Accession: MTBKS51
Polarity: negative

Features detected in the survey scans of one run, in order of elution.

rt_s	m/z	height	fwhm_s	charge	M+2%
99	421.022	6.6e1	7	-	-
99	1024.987	5.9e1	7	-	-
99	565.056	3.2e1	7	-	-
99	924.003	2.6e1	5	-	-
99	916.035	2.5e1	5	-	-
99	559.936	1.8e1	6	-	-
99	518.002	1.6e1	2	-	-
99	967.990	1.5e1	6	-	-
99	210.905	1.1e1	5	-	-
99	184.874	1.0e1	4	-	-
99	324.855	9.1e0	4	-	-
99	1067.914	7.1e0	5	-	-
99	438.540	4.7e1	4	-	-
99	606.967	3.2e1	6	-	-
100	259.020	3.0e1	2	-	-
100	576.017	3.4e1	4	-	-
100	266.893	3.2e1	6	-	-
100	622.983	1.0e1	4	-	-
101	116.928	1.3e1	5	-	-
101	617.970	1.0e1	4	-	-
101	607.969	2.3e1	5	-	-
101	627.975	6.4e0	5	-	-
102	418.012	3.0e1	7	-	-
102	306.078	1.6e1	3	-	-
102	347.918	6.1e0	6	-	-
103	758.939	1.7e1	4	-	-
103	196.956	1.8e1	5	-	-
103	239.953	7.1e0	3	-	-
104	115.005	2.0e1	5	-	-
104	355.875	1.2e1	3	-	-
104	318.988	1.1e1	4	-	-
104	156.902	1.1e1	8	-	-
104	159.899	8.1e0	7	-	-
104	284.942	2.6e1	4	-	-
104	126.955	1.5e1	5	-	-
105	137.012	4.4e1	52	-	-
105	164.903	6.6e0	4	-	-
105	913.279	5.0e1	4	-	-
107	649.107	7.1e0	2	-	-
108	422.028	2.2e1	4	-	-
108	120.997	1.4e1	8	-	-
109	341.110	1.6e1	3	-	-
109	103.921	1.2e1	7	-	-
110	128.040	1.3e1	6	-	-
110	388.978	8.1e0	3	-	-
111	935.291	6.6e1	3	-	-
111	422.036	1.4e1	5	-	-
111	668.101	9.1e0	2	-	-
111	134.990	6.4e0	11	-	-
111	352.016	3.2e1	3	-	-
111	152.900	1.4e1	4	-	-
112	357.977	2.9e1	3	-	-
112	468.093	2.8e1	4	-	-
112	309.124	3.6e1	7	-	-
112	306.084	3.3e1	6	-	-
112	152.906	1.4e1	6	-	-
112	156.897	7.1e0	8	-	-
113	306.077	3.4e1	4	-	-
113	565.061	2.2e1	6	-	-
113	711.111	1.1e1	6	-	-
113	649.111	6.0e1	3	-	-
113	180.071	5.5e1	2	-	-
113	598.096	5.4e1	4	-	-
114	631.177	6.0e1	3	-	-
114	762.031	2.1e1	4	-	-
114	150.047	2.1e1	6	-	-
114	1062.198	1.6e1	5	-	-
114	651.087	1.5e1	4	-	-
114	102.949	1.2e1	5	-	-
114	791.253	7.2e0	9	-	-
114	116.933	2.1e1	13	-	-
115	809.260	2.0e1	2	-	-
115	330.132	1.3e1	3	-	-
115	453.068	4.6e1	5	-	-
115	779.211	2.7e1	4	-	-
115	206.980	9.1e0	5	-	-
116	404.076	2.8e1	5	-	-
116	422.023	1.0e1	7	-	-
116	272.096	9.1e0	6	-	-
117	437.047	2.2e1	3	-	-
117	730.127	1.1e1	4	-	-
117	698.102	1.1e1	4	-	-
118	130.089	3.1e1	3	-	-
118	113.029	8.1e0	9	-	-
118	145.938	7.1e0	4	-	-
118	629.202	7.9e0	3	-	-
119	598.097	3.6e1	3	-	-
119	816.131	1.4e1	4	-	-
120	343.111	2.6e1	3	-	-
120	502.972	4.1e1	4	-	-
120	152.901	2.7e1	4	-	-
120	134.869	9.8e0	4	-	-
120	344.903	8.1e0	5	-	-
121	939.078	6.8e1	3	-	-
121	901.122	3.7e1	3	-	-
121	546.987	1.1e1	2	-	-
121	1080.323	8.1e0	5	-	-
121	137.010	4.2e1	7	-	-
121	1007.291	3.1e1	4	-	-
121	345.926	1.3e1	4	-	-
121	506.003	9.1e0	4	-	-
121	582.168	8.9e0	3	-	-
122	178.983	1.1e1	3	-	-
122	835.235	1.6e1	3	-	-
123	130.090	4.7e1	3	-	-
123	686.183	3.5e1	4	-	-
123	133.054	2.4e1	3	-	-
123	1313.928	1.6e1	4	-	-
123	229.025	1.1e1	5	-	-
123	186.028	1.5e1	2	-	-
124	161.048	2.7e1	8	-	-
124	664.080	1.3e1	8	-	-
124	1467.480	9.1e0	4	-	-
124	160.895	7.9e0	4	-	-
125	1466.949	1.1e1	5	-	-
125	1079.328	4.1e1	6	2	-
125	646.201	3.7e1	5	-	-
125	698.086	1.3e1	5	-	-
126	647.189	1.9e1	3	-	-
126	103.925	1.3e1	4	-	-
126	113.031	1.1e1	10	-	-
126	612.131	1.3e1	3	-	-
127	137.013	5.3e1	22	-	-
127	1385.929	2.6e1	4	2	-
127	1232.392	2.5e1	4	2	-
127	1324.418	8.1e0	4	-	-
127	152.899	1.8e1	4	-	-
127	1151.870	1.2e1	4	-	-
127	206.986	1.1e1	6	-	-
127	1313.425	1.0e1	4	-	-
128	1385.423	3.6e1	2	1	-
128	183.019	1.5e1	9	-	-
128	1538.458	1.0e1	5	2	-
128	1467.503	7.1e0	3	-	-
129	777.243	2.8e1	5	-	-
129	355.114	1.9e1	3	-	-
129	173.872	1.0e1	3	-	-
129	1255.422	6.1e0	3	-	-
130	116.933	1.4e1	4	-	-
130	779.251	2.7e1	5	-	-
131	161.051	2.8e1	4	-	-
131	507.152	7.1e0	3	-	-
132	1079.325	1.3e1	3	-	-
132	521.185	2.8e1	3	1	-
132	450.070	2.8e1	2	-	-
132	925.277	2.5e1	5	-	-
133	303.082	5.6e1	4	-	-
133	402.003	2.3e1	4	-	-
134	173.879	7.1e0	3	-	-
135	611.141	3.6e1	8	-	-
135	1457.925	7.1e0	5	-	-
136	103.922	1.3e1	12	-	-
136	145.932	8.1e0	5	-	-
136	460.023	8.1e0	2	-	-
136	183.016	2.1e1	3	-	-
136	363.039	1.3e1	5	-	-
136	612.143	1.0e1	3	-	-
136	645.120	8.1e0	3	-	-
137	206.983	1.1e1	6	-	-
137	778.210	8.1e0	4	-	-
138	643.115	4.6e1	4	-	-
138	1255.406	2.8e1	3	-	-
138	325.114	7.0e1	3	-	-
139	476.143	5.6e1	3	-	-
139	372.049	3.9e1	4	-	-
139	102.952	2.1e1	14	-	-
139	589.029	5.6e1	3	-	-
139	590.040	3.8e1	3	-	-
139	659.243	1.8e1	4	-	-
140	161.048	2.2e1	7	-	-
140	1086.328	1.5e1	4	-	-
140	524.048	9.1e0	5	-	-
140	1562.490	6.5e0	4	-	-
140	113.024	1.0e1	3	-	-
141	1087.316	7.1e0	5	-	-
141	134.996	7.1e0	3	-	-
142	538.128	7.4e1	3	-	-
143	611.150	2.3e1	6	-	-
144	162.899	1.2e1	14	-	-
144	163.043	4.6e1	3	-	-
144	467.071	3.9e1	3	-	-
144	562.984	3.3e1	4	-	-
144	933.276	6.1e0	7	-	-
145	116.931	2.1e1	13	-	-
147	341.096	6.4e1	4	-	-
147	113.026	1.9e1	2	-	-
147	173.874	7.1e0	7	-	-
148	161.049	3.7e1	3	-	-
148	641.148	9.1e0	2	-	-
148	405.071	9.0e0	4	-	-
150	468.020	5.3e1	4	-	-
151	103.924	1.2e1	4	-	-
151	385.106	1.4e1	4	-	-
152	343.106	4.4e1	2	-	-
152	116.934	2.1e1	4	-	-
152	387.002	1.2e1	3	-	-
153	183.018	1.6e1	4	-	-
154	164.075	7.7e1	3	-	-
154	147.047	4.3e1	2	-	-
154	338.091	7.5e1	4	-	-
